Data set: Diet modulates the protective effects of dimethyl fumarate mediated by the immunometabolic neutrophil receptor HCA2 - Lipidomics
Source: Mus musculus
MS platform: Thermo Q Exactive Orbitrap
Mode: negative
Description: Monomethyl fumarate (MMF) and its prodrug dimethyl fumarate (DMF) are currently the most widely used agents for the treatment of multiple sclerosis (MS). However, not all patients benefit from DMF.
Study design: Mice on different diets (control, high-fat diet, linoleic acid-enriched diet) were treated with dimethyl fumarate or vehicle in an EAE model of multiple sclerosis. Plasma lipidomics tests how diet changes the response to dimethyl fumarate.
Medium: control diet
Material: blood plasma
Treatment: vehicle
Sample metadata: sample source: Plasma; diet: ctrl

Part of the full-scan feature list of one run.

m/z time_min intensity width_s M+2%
582.883 1.10 3.2e4 60 -
1533.748 1.22 6.5e5 11 -
1696.926 1.22 5.6e5 11 -
1740.951 1.22 5.3e5 11 -
1709.849 1.22 5.1e5 10 -
1753.877 1.22 4.9e5 10 -
1622.803 1.22 4.3e5 9 -
1783.977 1.22 4.3e5 15 -
578.868 1.22 3.6e5 11 -
1785.978 1.22 2.9e5 10 -
1624.806 1.22 2.9e5 11 -
1651.898 1.25 7.4e5 11 93
1357.648 1.25 4.4e5 10 -
1313.620 1.25 3.3e5 11 -
395.095 1.34 4.4e5 13 -
348.999 1.34 2.3e5 33 -
627.138 1.42 7.4e5 17 -
649.120 1.42 6.7e5 23 -
643.106 1.42 5.4e5 15 -
366.985 1.42 4.5e5 11 -
680.050 1.42 2.6e5 43 -
671.102 1.47 4.8e5 20 -
693.084 1.47 4.0e5 15 -
753.022 1.47 3.1e5 20 -
292.079 1.47 2.1e5 17 -
665.091 1.52 6.0e5 23 -
403.270 1.52 5.2e5 12 -
283.155 1.52 4.9e5 20 -
725.029 1.52 3.2e5 15 -
703.043 1.52 2.5e5 20 -
347.003 1.58 6.0e5 30 -
453.285 1.58 5.8e5 8 -
471.311 1.58 5.5e5 11 -
498.289 1.58 5.5e5 17 -
687.073 1.58 4.7e5 25 -
487.306 1.58 3.8e5 15 -
556.325 1.58 3.5e5 11 -
979.164 1.58 3.0e5 17 -
747.010 1.58 2.6e5 17 -
485.291 1.58 2.6e5 11 -
